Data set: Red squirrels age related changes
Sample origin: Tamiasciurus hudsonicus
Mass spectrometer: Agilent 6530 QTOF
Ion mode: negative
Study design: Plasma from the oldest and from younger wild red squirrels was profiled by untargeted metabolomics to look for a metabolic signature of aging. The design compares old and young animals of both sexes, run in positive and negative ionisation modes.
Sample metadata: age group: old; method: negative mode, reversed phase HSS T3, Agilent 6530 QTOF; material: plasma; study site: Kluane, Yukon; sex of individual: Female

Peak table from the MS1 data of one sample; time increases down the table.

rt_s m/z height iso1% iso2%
1364 371.222 8.7e3 23 -
1364 710.428 6.1e3 55 68
1364 367.250 3.3e3 - -
1364 945.640 2.9e3 - -
1364 738.466 2.6e3 - -
1364 648.395 1.6e3 - -
1365 749.439 7.7e3 - -
1365 802.585 7.5e3 - -
1365 605.453 6.6e3 50 -
1365 668.410 4.2e3 43 -
1365 445.268 3.9e3 - -
1365 997.684 3.5e3 63 -
1365 768.466 3.1e3 - -
1365 740.463 2.9e3 - -
1365 674.407 2.5e3 - -
1365 624.389 2.4e3 - -
1365 778.470 2.3e3 - -
1365 439.340 2.3e3 - -
1365 654.392 1.9e3 - -
1365 941.671 1.7e3 - -
1365 757.469 1.5e3 - -
1365 983.670 9.2e3 62 -
1365 662.404 8.7e3 - -
1365 762.470 6.3e3 64 -
1365 379.158 5.6e3 39 -
1365 840.503 4.5e3 44 -
1365 724.439 3.5e3 - -
1365 578.349 2.5e3 - -
1365 715.497 2.2e3 - -
1365 988.677 1.9e3 - -
1365 467.170 1.8e3 - -
1366 868.538 6.9e3 48 72
1366 700.408 6.8e3 51 -
1366 663.401 6.7e3 - -
1366 466.167 3.3e3 - -
1366 638.401 3.1e3 - -
1366 676.411 3.1e3 - -
1366 760.456 2.9e3 - -
1366 529.372 2.8e3 35 -
1366 496.270 2.1e3 - -
1366 725.573 2.0e3 - -
1366 584.352 1.9e3 - -
1366 321.176 1.8e3 - -
1366 677.424 1.7e3 - -
1366 659.410 1.7e3 - -
1366 986.682 1.5e3 - -
1366 692.417 8.0e3 - -
1366 506.325 7.4e3 34 -
1366 636.388 4.2e3 - -
1366 802.494 4.2e3 - -
1366 704.426 3.2e3 - -
1366 459.300 2.9e3 - -
1366 814.494 2.9e3 - -
1366 820.501 1.9e3 - -
1366 672.409 1.9e3 - -
1366 491.346 1.8e3 - -
1366 819.505 1.7e3 - -
1367 732.447 9.2e3 43 -
1367 726.454 6.4e3 42 -
1367 792.490 4.2e3 55 -
1367 606.379 3.9e3 - -
1367 736.447 3.6e3 46 -
1367 882.530 2.7e3 - -
1367 427.165 2.6e3 - -
1367 705.445 2.2e3 - -
1367 825.483 1.9e3 - -
1367 910.549 1.8e3 - -
1367 778.487 7.9e3 44 36
1367 946.558 2.6e3 56 -
1367 753.457 2.6e3 - -
1367 915.551 2.1e3 - -
1367 825.495 1.9e3 - -
1367 772.470 1.8e3 - -
1368 674.419 4.5e3 61 -
1368 835.543 3.4e3 - -
1368 682.411 2.4e3 - -
1368 751.458 2.4e3 - -
1368 620.380 2.3e3 55 -
1368 445.299 2.1e3 - -
1368 966.572 2.0e3 57 -
1368 313.241 1.9e3 - -
1368 651.403 1.9e3 - -
1368 877.559 8.4e3 - -
1368 613.520 7.4e3 42 -
1368 335.220 6.3e3 - -
1368 906.553 6.0e3 51 -
1368 599.506 4.5e3 - -
1368 440.187 3.9e3 37 -
1368 985.673 2.6e3 - -
1368 940.546 2.2e3 59 -
1368 912.537 2.1e3 - -
1368 765.481 2.0e3 - -
1368 637.393 2.0e3 - -
1368 944.560 1.9e3 - -
1368 964.564 1.9e3 - -
1368 756.453 1.8e3 - -
1369 710.460 9.3e3 40 22
1369 718.433 9.2e3 40 -
1369 341.303 8.6e3 23 -
1369 763.452 8.2e3 - -
1369 788.504 7.6e3 51 -
1369 829.649 5.4e3 57 51
1369 839.681 4.7e3 - -
1369 764.467 4.3e3 - -
1369 580.363 4.0e3 43 -
1369 948.556 3.6e3 63 -
1369 884.530 2.7e3 - -
1369 853.541 2.2e3 - -
1369 630.384 1.9e3 - -
1369 493.330 1.5e3 - -
1369 696.414 7.7e3 - -
1369 730.453 7.0e3 41 -
1369 776.475 5.6e3 - -
1369 808.489 4.6e3 50 -
1369 451.342 4.4e3 35 -
1369 604.367 3.4e3 - -
1369 922.561 3.3e3 - -
1369 924.547 2.7e3 - -
1369 355.320 2.6e3 - -
1369 622.405 2.5e3 - -
1369 915.549 2.3e3 - -
1369 700.424 2.0e3 - -
1369 766.473 1.9e3 - -
1369 632.394 1.7e3 50 -
1369 954.552 1.6e3 42 88
1369 605.379 1.5e3 - -
1370 650.406 4.8e3 - -
1370 950.562 4.6e3 51 -
1370 748.476 4.3e3 - -
1370 894.558 3.7e3 - -
1370 901.558 3.6e3 - -
1370 728.437 3.2e3 43 -
1370 217.952 3.2e3 - -
1370 908.553 3.2e3 54 67
1370 367.247 3.1e3 - -
1370 806.505 3.0e3 - -
1370 749.468 2.6e3 - -
1370 552.367 1.9e3 - -
1370 459.310 1.8e3 46 -
1370 423.340 1.8e3 - -
1370 960.560 1.6e3 - -
1370 299.259 8.4e3 22 -
1370 746.461 6.3e3 43 -
1370 845.509 6.2e3 - -
1370 863.542 4.6e3 - -
1370 381.261 4.2e3 31 34
1370 704.444 4.1e3 64 -
1370 952.573 2.6e3 - -
1370 938.565 2.1e3 - -
1370 761.468 1.6e3 - -
1370 807.498 1.5e3 - -
1370 953.562 1.5e3 - -
1371 904.548 5.9e3 - -
1371 914.543 3.9e3 - -
1371 796.497 3.0e3 59 -
1371 758.465 3.0e3 45 -
1371 508.274 2.6e3 - -
1371 871.529 2.4e3 - -
1371 942.556 2.4e3 57 -
1371 769.475 2.2e3 - -
1371 817.506 1.8e3 - -
1371 553.374 1.6e3 - -
1371 585.396 1.5e3 - -
1371 868.560 5.8e3 - -
1371 798.499 3.8e3 - -
1371 882.548 3.0e3 - -
1371 926.550 2.1e3 57 78
1371 774.493 2.0e3 - -
1371 439.343 1.8e3 - -
1371 923.568 1.6e3 - -
1372 804.503 3.2e3 - -
1372 905.572 2.9e3 - -
1372 865.543 2.9e3 - -
1372 766.489 2.5e3 - -
1372 684.443 2.5e3 - -
1372 384.162 2.0e3 - -
1372 958.557 1.8e3 - -
1372 912.554 1.5e3 - -
1372 407.316 7.0e3 27 -
1372 860.523 5.8e3 - -
1372 554.384 4.5e3 44 -
1372 531.347 3.4e3 - -
1372 822.494 2.9e3 - -
1372 423.346 2.6e3 - -
1372 757.492 2.0e3 - -
1372 707.476 1.8e3 - -
1372 283.263 1.8e3 - -
1372 753.474 1.7e3 - -
1373 594.395 9.5e3 - -
1373 652.410 9.0e3 56 18
1373 786.490 6.6e3 49 -
1373 964.723 6.1e3 - -
1373 541.375 6.1e3 35 -
1373 595.403 6.0e3 - -
1373 860.539 5.9e3 - -
1373 735.614 4.9e3 52 19
1373 313.236 4.3e3 - -
1373 442.169 4.1e3 29 -
1373 355.158 3.6e3 - -
1373 827.496 3.5e3 - -
